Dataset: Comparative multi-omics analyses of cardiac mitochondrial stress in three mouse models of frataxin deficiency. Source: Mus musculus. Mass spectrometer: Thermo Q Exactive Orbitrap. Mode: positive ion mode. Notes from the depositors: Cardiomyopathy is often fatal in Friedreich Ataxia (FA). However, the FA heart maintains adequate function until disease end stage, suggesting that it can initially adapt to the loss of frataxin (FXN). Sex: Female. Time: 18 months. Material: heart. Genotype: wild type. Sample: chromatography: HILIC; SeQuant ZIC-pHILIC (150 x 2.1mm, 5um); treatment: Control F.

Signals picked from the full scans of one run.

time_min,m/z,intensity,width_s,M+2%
9.20,417.150,1.4e5,15,-
9.20,260.124,1.4e5,9,-
9.20,363.092,1.1e5,15,-
9.20,230.114,1.0e5,10,-
9.20,270.049,9.4e4,6,-
9.20,391.123,9.1e4,10,-
9.20,261.102,8.4e4,9,-
9.20,211.097,7.9e4,39,-
9.20,280.005,7.8e4,7,-
9.22,178.107,3.1e5,15,-
9.22,194.085,2.7e5,13,-
9.22,147.081,2.3e5,22,-
9.22,139.050,2.2e5,16,-
9.22,255.091,2.1e5,16,-
9.22,125.107,1.7e5,75,-
9.22,164.067,1.7e5,14,-
9.22,423.114,1.6e5,11,-
9.22,153.066,1.3e5,28,-
9.22,193.144,1.1e5,50,-
9.22,192.123,1.0e5,10,-
9.22,218.102,9.8e4,58,-
9.22,384.043,9.7e4,23,-
9.22,161.071,9.1e4,45,-
9.22,172.170,9.0e4,11,-
9.22,420.332,7.9e4,35,-
9.22,98.060,7.8e4,6,-
9.22,610.184,7.4e4,28,-
9.22,199.001,7.3e4,24,-
9.22,379.080,6.9e4,6,-
9.22,201.123,6.7e4,9,-
9.24,227.223,3.8e5,42,-
9.24,122.112,1.1e5,5,-
9.24,150.058,1.1e5,43,-
9.24,195.088,8.0e4,12,-
9.24,190.050,7.8e4,26,-
9.24,244.075,7.4e4,6,-
9.24,324.077,6.5e4,12,-
9.24,185.092,5.6e4,36,-
9.26,439.146,1.7e5,11,-
9.26,203.103,1.4e5,11,-
9.26,126.066,1.2e5,46,-
9.26,169.079,1.1e5,57,-
9.26,160.097,9.4e4,38,-
9.26,112.039,8.4e4,44,-
9.26,324.034,8.1e4,12,-
9.26,164.136,8.1e4,40,-
9.26,279.093,7.9e4,39,-
9.26,164.071,7.8e4,41,-
9.26,229.228,7.7e4,40,-
9.26,146.980,7.4e4,33,-
9.26,832.241,7.3e4,61,-
9.26,323.040,6.2e4,30,-
9.26,172.116,5.4e4,33,-
9.26,368.030,4.7e4,9,-
9.26,120.102,3.3e4,10,-
9.28,204.098,1.1e5,14,-
9.28,158.081,8.7e4,44,-
9.28,286.026,8.3e4,14,-
9.28,205.127,8.2e4,30,-
9.28,137.059,7.7e4,17,-
9.28,112.076,7.5e4,31,-
9.28,226.048,7.5e4,33,-
9.28,227.055,6.9e4,16,-
9.28,180.102,5.8e4,19,-
9.28,248.149,5.6e4,35,-
9.28,331.002,5.6e4,6,-
9.28,168.066,5.2e4,36,-
9.28,277.089,4.9e4,13,-
9.28,220.118,4.8e4,39,-
9.28,186.113,4.6e4,34,-
9.28,168.102,4.4e4,24,-
9.28,288.144,4.3e4,9,-
9.28,237.170,4.2e4,9,-
9.28,210.076,3.3e4,10,-
9.30,188.128,2.2e5,16,-
9.30,197.090,2.2e5,11,-
9.30,147.077,1.2e5,16,-
9.30,176.092,1.1e5,47,-
9.30,190.107,9.1e4,43,-
9.30,84.081,8.7e4,34,-
9.30,334.129,7.7e4,9,-
9.30,159.169,7.1e4,28,-
9.30,123.092,6.6e4,11,-
9.30,127.100,6.3e4,18,-
9.30,177.066,5.5e4,32,-
9.30,142.086,4.7e4,36,-
9.30,157.097,4.1e4,35,-
9.30,378.093,4.0e4,5,-
9.30,188.092,3.9e4,29,-
9.30,179.054,3.9e4,27,-
9.30,431.141,3.8e4,9,-
9.30,219.072,3.5e4,11,-
9.30,269.107,3.5e4,38,-
9.32,109.076,2.9e5,26,-
9.32,89.115,7.5e4,60,-
9.32,318.072,6.8e4,14,-
9.32,376.031,4.7e4,14,-
9.32,181.020,4.6e4,28,-
9.32,107.070,4.3e4,38,-
9.32,225.196,3.6e4,29,-
9.32,183.113,3.5e4,10,-
9.32,245.043,3.2e4,20,-
9.34,302.095,9.9e4,12,-
9.34,203.015,9.3e4,21,-
9.34,213.160,8.2e4,51,-
9.34,103.087,8.1e4,40,-
9.34,340.054,6.2e4,16,-
9.34,307.100,5.6e4,10,-
9.34,400.075,5.3e4,10,-
9.34,156.102,4.6e4,34,-
9.34,118.123,4.4e4,34,-
9.34,228.227,4.1e4,39,-
9.34,141.102,4.0e4,27,-
9.34,378.039,4.0e4,12,-
9.34,114.111,3.9e4,28,-
9.34,218.154,3.8e4,35,-
9.34,158.013,3.6e4,33,-
9.34,215.139,3.4e4,15,-
9.36,192.087,3.2e5,13,-
9.36,234.077,2.3e5,39,-
9.36,277.137,1.9e5,15,-
9.36,162.088,1.2e5,14,-
9.36,230.140,1.0e5,36,-
9.36,116.107,7.9e4,39,-
9.36,226.073,6.0e4,26,-
9.36,240.066,5.7e4,38,-
9.36,536.166,5.3e4,29,-
9.36,378.133,4.4e4,6,-
9.36,241.155,3.9e4,32,-
9.36,156.066,3.5e4,29,-
9.38,227.070,6.3e4,33,-
9.38,180.066,4.6e4,33,-
9.38,147.092,4.2e4,10,-
9.38,235.154,4.0e4,29,-
9.38,181.015,4.0e4,33,-
9.38,191.082,3.7e4,34,-
9.40,134.118,7.3e4,23,-
9.40,282.068,4.4e4,10,-
9.43,117.066,1.3e5,28,-
9.43,231.098,1.2e5,14,-
9.43,176.139,1.1e5,20,-
9.43,298.046,7.8e4,14,-
9.43,404.149,5.9e4,11,-
9.43,224.088,5.7e4,32,-
9.43,281.030,4.3e4,27,-
9.43,210.113,4.2e4,33,-
9.43,834.239,3.5e4,34,-
9.43,83.063,3.3e4,10,-
9.45,258.110,3.7e5,16,-
9.45,205.068,1.8e5,15,-
9.45,122.096,1.4e5,13,-
9.45,422.159,9.6e4,13,-
9.45,297.007,4.4e4,30,-
9.45,181.037,3.9e4,19,-
9.47,127.050,1.8e5,15,-
9.47,174.113,1.8e5,15,-
9.47,128.953,1.2e5,35,-
9.47,101.071,1.1e5,41,-
9.47,150.113,9.7e4,24,-
9.47,170.048,7.2e4,11,-
9.47,207.081,5.8e4,21,-
9.47,281.054,5.5e4,14,-
9.47,146.019,4.2e4,32,-
9.47,280.092,4.0e4,11,-
9.47,303.036,3.6e4,9,-
9.49,385.129,2.2e5,14,-
9.49,306.116,2.0e5,18,-
9.49,247.004,7.6e4,28,-
9.49,322.161,5.9e4,9,-
9.49,308.091,4.6e4,25,-
9.49,210.043,4.2e4,8,-
9.49,279.001,4.1e4,10,-
9.49,198.168,3.4e4,19,-
9.51,262.982,1.1e5,32,-
9.51,203.139,1.1e5,17,-
9.51,177.087,5.2e4,9,-
9.51,107.967,5.0e4,30,-
9.51,180.978,4.3e4,25,-
9.51,297.991,4.0e4,32,-
9.53,254.997,3.3e4,23,-
9.55,222.005,3.5e5,33,-
9.55,288.192,1.2e5,13,-
9.55,206.028,8.3e4,29,-
9.55,157.134,6.9e4,36,-
9.55,172.119,4.4e4,13,-
9.57,206.102,9.2e4,13,-
9.57,126.022,9.2e4,17,-
9.57,165.114,6.2e4,34,-
9.57,297.192,3.7e4,14,-
9.57,130.123,3.5e4,23,-
9.57,326.099,3.3e4,6,-
9.60,183.044,3.9e5,11,-
9.60,227.007,6.9e4,11,-
9.60,128.082,4.9e4,27,-
9.60,250.051,4.3e4,28,-
9.60,210.170,4.1e4,24,-
9.60,179.995,3.6e4,27,-
9.60,147.113,3.6e4,23,-
9.60,136.039,3.5e4,30,-
9.60,167.118,3.4e4,28,-
